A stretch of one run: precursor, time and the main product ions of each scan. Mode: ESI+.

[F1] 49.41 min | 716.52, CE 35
575.53 <100>
519.44 <3>

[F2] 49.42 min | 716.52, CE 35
575.51 <100>
519.41 <27>
576.54 <14>
439.33 <5>
461.41 <3>
437.43 <1>
699.67 <1>
520.49 <1>

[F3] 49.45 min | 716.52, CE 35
575.49 <100>
519.46 <3>

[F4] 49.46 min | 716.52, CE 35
575.52 <100>
519.44 <18>
576.55 <8>
439.36 <5>
461.45 <4>
699.42 <2>
437.49 <1>

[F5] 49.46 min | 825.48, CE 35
533.42 <100>
534.41 <4>
315.35 <2>
683.53 <2>
663.45 <1>
684.64 <1>

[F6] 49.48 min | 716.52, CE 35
575.53 <100>
519.47 <2>

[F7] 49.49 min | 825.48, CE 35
533.37 <100>
534.32 <2>
315.29 <2>
683.69 <2>
663.59 <1>

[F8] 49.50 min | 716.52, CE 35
575.53 <100>
576.54 <36>
519.44 <15>
439.40 <8>
461.22 <5>
699.51 <1>
437.36 <1>
520.46 <1>

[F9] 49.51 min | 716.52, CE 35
575.52 <100>
519.49 <2>

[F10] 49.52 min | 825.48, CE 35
533.41 <100>
534.44 <5>
663.53 <2>
683.72 <2>
315.39 <1>

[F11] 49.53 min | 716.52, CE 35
575.49 <100>
519.36 <12>
439.32 <12>
576.49 <10>
461.35 <3>
437.13 <1>
699.56 <1>
698.72 <1>

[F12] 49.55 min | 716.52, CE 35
575.47 <100>
519.43 <2>
439.41 <1>
698.95 <1>

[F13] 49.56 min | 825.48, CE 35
533.42 <100>
534.51 <4>
683.65 <3>
315.35 <2>
684.72 <1>
663.68 <1>
781.44 <1>

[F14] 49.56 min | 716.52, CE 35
575.51 <100>
439.35 <18>
576.48 <15>
519.41 <14>
461.44 <3>
699.64 <2>

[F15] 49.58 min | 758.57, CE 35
616.70 <100>
739.48 <94>
496.45 <89>
738.70 <75>
615.69 <75>
502.67 <67>
740.64 <61>
461.52 <60>
478.48 <57>
485.37 <46>

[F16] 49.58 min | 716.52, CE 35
575.50 <100>
439.35 <2>
519.48 <2>

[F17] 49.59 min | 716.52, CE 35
575.48 <100>
576.50 <19>
439.33 <18>
519.39 <13>
461.42 <4>
699.53 <2>
437.25 <2>
619.44 <1>

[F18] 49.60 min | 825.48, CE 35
533.38 <100>
534.42 <5>
683.54 <5>
781.50 <3>
684.66 <2>
315.28 <2>
701.63 <2>
663.53 <1>
782.43 <1>

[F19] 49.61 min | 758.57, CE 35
739.87 <100>
738.71 <79>
740.84 <64>
721.43 <38>
415.35 <36>
699.57 <36>
615.69 <36>
502.54 <35>
628.90 <34>
616.58 <34>

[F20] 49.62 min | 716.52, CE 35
575.47 <100>
439.34 <1>
519.50 <1>

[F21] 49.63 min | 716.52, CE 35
575.56 <100>
576.56 <25>
439.31 <16>
519.50 <12>
461.33 <6>
437.46 <2>
699.55 <2>

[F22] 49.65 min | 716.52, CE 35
575.52 <100>
439.38 <1>

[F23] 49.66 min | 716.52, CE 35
575.51 <100>
576.60 <12>
439.41 <8>
519.44 <6>
461.27 <4>
699.56 <1>

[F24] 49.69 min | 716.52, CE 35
575.50 <100>

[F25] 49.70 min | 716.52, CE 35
575.53 <100>
576.50 <8>
439.43 <4>
461.40 <3>
519.43 <3>
699.35 <2>
437.45 <1>

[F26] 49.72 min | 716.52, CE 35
575.51 <100>

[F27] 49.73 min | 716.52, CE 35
575.52 <100>
576.52 <26>
461.48 <5>
519.53 <2>
699.61 <2>
439.30 <2>
619.50 <1>
437.43 <1>
698.76 <1>

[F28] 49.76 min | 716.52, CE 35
575.55 <100>

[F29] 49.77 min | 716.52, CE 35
575.56 <100>
576.48 <22>
461.40 <5>
699.51 <2>
698.69 <1>
437.39 <1>

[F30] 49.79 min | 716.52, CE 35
575.55 <100>

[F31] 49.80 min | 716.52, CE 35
575.52 <100>
576.51 <23>
461.42 <5>
699.51 <2>
437.40 <1>
698.63 <1>

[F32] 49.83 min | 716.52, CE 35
575.49 <100>

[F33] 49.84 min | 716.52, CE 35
575.55 <100>
576.53 <14>
461.38 <5>
699.64 <1>
437.43 <1>
619.65 <1>
698.98 <1>

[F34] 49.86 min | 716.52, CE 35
575.52 <100>

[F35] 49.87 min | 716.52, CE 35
575.52 <100>
576.59 <13>
461.46 <3>
699.52 <1>
437.41 <1>
619.36 <1>

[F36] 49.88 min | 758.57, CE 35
504.40 <100>
741.57 <40>
699.70 <38>
701.58 <35>
742.67 <31>
439.37 <29>
618.47 <28>
717.73 <20>
498.35 <20>
619.42 <20>

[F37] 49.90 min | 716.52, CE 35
575.49 <100>
699.15 <1>

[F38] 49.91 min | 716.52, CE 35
575.53 <100>
576.51 <21>
461.35 <6>
699.46 <2>
437.46 <1>
698.62 <1>

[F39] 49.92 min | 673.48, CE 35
655.35 <100>
575.58 <70>
629.34 <22>
654.56 <20>
656.29 <19>
615.73 <18>
637.23 <15>
521.28 <13>
613.35 <12>
481.56 <11>

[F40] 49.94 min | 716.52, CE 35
575.54 <100>

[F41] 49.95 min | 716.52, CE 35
575.55 <100>
576.50 <80>
461.38 <7>
699.29 <4>
437.26 <2>
619.36 <2>
670.61 <1>
700.00 <1>

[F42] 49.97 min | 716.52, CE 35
575.48 <100>

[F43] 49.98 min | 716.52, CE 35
575.50 <100>
576.51 <28>
461.51 <4>
699.41 <2>
437.34 <2>
619.61 <1>

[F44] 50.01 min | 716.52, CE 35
575.50 <100>

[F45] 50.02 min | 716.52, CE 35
575.54 <100>
576.53 <28>
461.24 <4>
437.36 <2>
699.51 <1>
698.67 <1>

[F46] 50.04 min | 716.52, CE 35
575.53 <100>

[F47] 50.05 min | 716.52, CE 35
575.54 <100>
576.53 <16>
461.34 <4>
699.43 <2>
437.56 <1>

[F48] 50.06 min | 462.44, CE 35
444.40 <100>
445.38 <30>
426.21 <4>
427.08 <4>
207.05 <3>
416.09 <2>
193.14 <2>
267.46 <2>
398.57 <2>
337.38 <2>

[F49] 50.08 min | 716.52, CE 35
575.49 <100>

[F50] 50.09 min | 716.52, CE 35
575.58 <100>
576.56 <14>
461.40 <4>
699.49 <2>
619.53 <1>
437.36 <1>

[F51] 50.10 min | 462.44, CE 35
444.46 <100>
445.45 <20>
426.45 <4>
427.29 <3>
256.26 <3>
207.13 <2>
270.42 <2>
194.28 <2>
399.13 <1>
211.23 <1>

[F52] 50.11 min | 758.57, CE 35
529.40 <100>
705.38 <96>
739.68 <65>
561.59 <60>
721.54 <53>
740.59 <53>
738.67 <50>
722.73 <41>
723.64 <38>
697.61 <34>

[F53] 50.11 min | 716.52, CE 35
575.56 <100>
698.63 <1>

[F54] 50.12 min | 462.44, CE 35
444.41 <100>
445.40 <17>
426.50 <5>
368.71 <3>
403.47 <3>
427.26 <3>
411.05 <2>
384.44 <2>
193.10 <2>
286.29 <2>

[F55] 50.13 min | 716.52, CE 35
575.55 <100>
576.51 <18>
461.26 <5>
699.70 <2>

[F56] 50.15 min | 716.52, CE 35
575.56 <100>

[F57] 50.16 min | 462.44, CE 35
444.50 <100>
445.38 <16>
443.87 <10>
427.28 <3>
207.17 <2>
235.18 <2>
426.39 <2>
374.41 <1>
193.07 <1>
404.45 <1>

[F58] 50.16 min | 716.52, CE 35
575.54 <100>
576.54 <21>
461.39 <6>
699.29 <2>
437.41 <2>
619.57 <1>

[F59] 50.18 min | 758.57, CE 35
529.40 <100>
705.43 <77>
561.65 <71>
723.33 <49>
599.44 <44>
739.69 <43>
655.35 <29>
617.73 <29>
561.04 <28>
697.78 <27>

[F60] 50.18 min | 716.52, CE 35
575.50 <100>

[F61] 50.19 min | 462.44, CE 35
444.73 <100>
444.04 <15>
169.16 <2>
387.76 <2>
202.97 <2>
255.35 <2>
193.96 <2>
408.83 <2>
209.12 <1>
426.46 <1>

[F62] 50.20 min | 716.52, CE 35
575.55 <100>
576.61 <29>
461.37 <4>
699.60 <2>
619.60 <1>
437.34 <1>

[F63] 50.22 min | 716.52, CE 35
575.48 <100>
698.73 <1>

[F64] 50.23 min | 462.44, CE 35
444.46 <100>
445.43 <17>
430.57 <2>
415.47 <2>
427.40 <2>
398.57 <1>
256.39 <1>
272.37 <1>
426.78 <1>
159.16 <1>

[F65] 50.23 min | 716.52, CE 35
575.55 <100>
576.52 <8>
461.35 <4>
437.39 <1>
699.55 <1>

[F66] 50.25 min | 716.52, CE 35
575.49 <100>

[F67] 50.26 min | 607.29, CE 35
547.34 <100>
548.40 <14>
575.41 <6>
579.41 <2>
473.39 <2>
461.38 <1>
578.42 <1>

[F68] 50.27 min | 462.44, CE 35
444.40 <100>
445.28 <21>
426.61 <4>
427.30 <3>
403.55 <2>
374.37 <2>
399.23 <2>
206.92 <2>
336.14 <2>
233.42 <2>

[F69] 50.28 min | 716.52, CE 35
575.48 <100>

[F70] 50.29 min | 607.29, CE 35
547.41 <100>
548.42 <19>
575.39 <7>
579.43 <3>
473.33 <2>
515.33 <2>
461.46 <1>
576.42 <1>
578.27 <1>

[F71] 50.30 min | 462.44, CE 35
444.35 <100>
445.46 <9>
418.44 <4>
426.33 <2>
359.29 <2>
416.27 <2>
335.29 <1>
193.23 <1>
381.35 <1>
404.29 <1>

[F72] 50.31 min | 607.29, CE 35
547.40 <100>
548.38 <37>
575.42 <6>
579.42 <3>
549.41 <2>
576.43 <2>
473.38 <2>
461.37 <2>
580.53 <1>
515.35 <1>

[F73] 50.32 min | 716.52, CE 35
575.54 <100>

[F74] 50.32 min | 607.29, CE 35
547.41 <100>
548.41 <49>
575.39 <6>
576.33 <3>
579.40 <3>
549.39 <3>
473.43 <2>
515.35 <1>
461.46 <1>

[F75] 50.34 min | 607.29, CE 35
547.38 <100>
548.40 <40>
575.38 <6>
549.47 <3>
579.41 <2>
576.39 <2>
473.40 <2>
461.30 <2>
515.30 <1>
578.42 <1>

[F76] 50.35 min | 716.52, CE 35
575.54 <100>

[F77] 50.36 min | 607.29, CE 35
547.38 <100>
548.37 <44>
575.38 <6>
576.40 <3>
579.38 <3>
549.40 <2>
473.37 <2>
461.43 <1>
580.41 <1>
515.39 <1>

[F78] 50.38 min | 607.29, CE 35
547.36 <100>
548.37 <37>
575.48 <5>
549.37 <4>
579.40 <2>
461.36 <2>
473.40 <2>
576.43 <2>
580.49 <1>
515.35 <1>

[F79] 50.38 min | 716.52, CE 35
575.52 <100>

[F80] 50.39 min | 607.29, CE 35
547.45 <100>
548.41 <51>
575.36 <6>
576.42 <3>
579.47 <3>
549.38 <2>
473.49 <2>
515.36 <1>
461.48 <1>
580.49 <1>

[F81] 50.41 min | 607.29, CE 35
547.39 <100>
548.40 <37>
575.38 <6>
549.45 <2>
576.49 <2>
579.40 <2>
461.41 <2>
473.41 <2>
515.30 <1>
578.24 <1>

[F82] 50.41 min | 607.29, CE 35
547.36 <100>
548.40 <48>
575.45 <5>
579.37 <3>
576.43 <3>
549.53 <2>
473.36 <2>
461.41 <1>
515.30 <1>
580.42 <1>

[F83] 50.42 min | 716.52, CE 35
575.49 <100>

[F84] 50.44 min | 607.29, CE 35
547.41 <100>
548.41 <34>
575.32 <5>
549.42 <4>
579.38 <2>
576.42 <2>
461.40 <2>
473.41 <1>
515.38 <1>

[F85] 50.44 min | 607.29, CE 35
547.45 <100>
548.43 <54>
575.42 <6>
576.36 <3>
579.45 <3>
549.45 <2>
473.45 <2>
515.41 <1>
461.47 <1>
580.50 <1>

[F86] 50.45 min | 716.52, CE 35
575.52 <100>

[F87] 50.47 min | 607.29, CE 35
547.41 <100>
548.38 <37>
575.39 <6>
549.40 <3>
576.40 <3>
473.42 <2>
579.43 <2>
461.43 <1>
515.43 <1>
460.57 <1>

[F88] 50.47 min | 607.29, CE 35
547.42 <100>
548.41 <42>
575.42 <5>
576.41 <2>
579.43 <2>
549.43 <2>
473.41 <2>
515.37 <1>
461.46 <1>

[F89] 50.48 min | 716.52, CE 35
575.52 <100>
698.70 <1>
697.88 <1>

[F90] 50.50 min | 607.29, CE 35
547.40 <100>
548.41 <36>
575.37 <4>
549.45 <4>
579.42 <3>
473.42 <2>
576.40 <2>
461.46 <2>
515.39 <1>

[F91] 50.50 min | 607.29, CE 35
547.43 <100>
548.38 <47>
575.36 <5>
576.38 <3>
579.44 <3>
549.38 <2>
473.37 <2>
461.40 <1>
515.39 <1>

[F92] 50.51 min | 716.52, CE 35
575.54 <100>

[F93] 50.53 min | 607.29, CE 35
547.35 <100>
548.39 <38>
575.37 <5>
579.40 <2>
549.50 <2>
576.46 <2>
473.42 <2>
461.36 <2>
515.44 <1>
578.16 <1>

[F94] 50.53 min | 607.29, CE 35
547.52 <100>
548.40 <36>
575.42 <5>
546.90 <3>
579.40 <2>
576.44 <2>
473.45 <2>
515.44 <1>
461.47 <1>

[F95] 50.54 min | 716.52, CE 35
575.49 <100>

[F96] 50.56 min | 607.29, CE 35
547.39 <100>
548.37 <37>
575.38 <6>
549.45 <4>
579.37 <2>
576.40 <2>
461.37 <2>
473.34 <2>
515.39 <1>

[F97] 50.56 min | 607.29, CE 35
547.45 <100>
548.45 <48>
575.36 <5>
576.41 <3>
579.46 <3>
549.39 <3>
473.37 <2>
515.36 <1>
580.46 <1>
474.38 <1>

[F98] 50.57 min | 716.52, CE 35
575.50 <100>

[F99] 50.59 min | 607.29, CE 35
547.39 <100>
548.39 <37>
575.39 <6>
549.43 <4>
579.38 <2>
576.41 <2>
473.40 <2>
461.45 <1>
515.32 <1>

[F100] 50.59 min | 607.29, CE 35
547.42 <100>
548.41 <48>
575.38 <5>
579.40 <3>
576.36 <3>
549.44 <2>
473.43 <2>
515.35 <1>
461.42 <1>

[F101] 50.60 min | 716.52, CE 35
575.51 <100>
698.61 <2>

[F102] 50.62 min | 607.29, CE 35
547.37 <100>
548.40 <35>
575.39 <5>
549.35 <3>
579.48 <2>
576.42 <2>
473.45 <2>
461.41 <1>
515.36 <1>

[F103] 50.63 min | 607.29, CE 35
547.42 <100>
548.41 <57>
575.36 <6>
576.36 <3>
549.44 <3>
579.46 <3>
473.44 <2>
461.46 <1>
580.47 <1>
515.38 <1>

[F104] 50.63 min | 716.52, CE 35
575.46 <100>
699.45 <1>

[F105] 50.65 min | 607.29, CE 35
547.40 <100>
548.38 <38>
575.42 <5>
549.40 <4>
576.41 <3>
579.39 <2>
461.40 <2>
473.33 <2>
515.41 <2>
580.46 <1>

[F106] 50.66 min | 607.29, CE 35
547.41 <100>
548.42 <43>
575.38 <5>
576.41 <2>
579.38 <2>
473.41 <1>
549.43 <1>
461.40 <1>
515.34 <1>

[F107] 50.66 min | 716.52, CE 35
575.46 <100>
698.61 <1>

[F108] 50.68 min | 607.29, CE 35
547.38 <100>
548.38 <37>
575.35 <6>
549.39 <3>
579.40 <2>
576.38 <2>
461.36 <2>
473.35 <2>
515.37 <1>

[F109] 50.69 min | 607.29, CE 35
547.47 <100>
548.44 <36>
575.36 <5>
576.37 <2>
579.45 <2>
473.38 <1>
549.52 <1>
461.39 <1>

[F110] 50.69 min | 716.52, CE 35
575.52 <100>

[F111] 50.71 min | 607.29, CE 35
547.41 <100>
548.41 <33>
575.34 <5>
579.44 <2>
576.37 <2>
473.36 <2>
461.40 <2>
515.36 <1>
549.41 <1>

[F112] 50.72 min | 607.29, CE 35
547.39 <100>
548.38 <41>
575.43 <5>
576.39 <2>
579.38 <2>
549.46 <2>
473.41 <1>
515.33 <1>
461.49 <1>
580.43 <1>

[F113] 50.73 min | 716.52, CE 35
575.51 <100>
698.35 <1>

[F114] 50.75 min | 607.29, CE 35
547.45 <100>
548.43 <37>
575.38 <6>
549.49 <3>
579.44 <2>
473.36 <2>
576.52 <2>
461.37 <2>
515.38 <1>
578.38 <1>

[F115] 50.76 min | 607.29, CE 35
547.42 <100>
548.41 <52>
575.44 <5>
576.39 <3>
579.48 <3>
549.45 <2>
473.43 <2>
461.47 <2>
580.46 <1>
515.38 <1>

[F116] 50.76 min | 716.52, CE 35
575.51 <100>
698.79 <1>

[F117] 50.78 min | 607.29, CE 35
547.43 <100>
548.39 <34>
575.37 <6>
549.37 <5>
579.45 <3>
576.34 <2>
473.53 <2>
461.39 <1>
578.50 <1>

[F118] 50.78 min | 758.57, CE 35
600.67 <100>
740.67 <95>
502.46 <84>
496.52 <77>
739.54 <71>
479.39 <63>
659.74 <61>
616.48 <54>
615.58 <52>
571.31 <51>

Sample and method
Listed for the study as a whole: Medicago truncatula, blank sample
Acquired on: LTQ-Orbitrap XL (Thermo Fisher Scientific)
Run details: treatment: 34S-labeled; tissue: shoot; cultivar: Jemalong A17; organism: Medicago truncatula
Project: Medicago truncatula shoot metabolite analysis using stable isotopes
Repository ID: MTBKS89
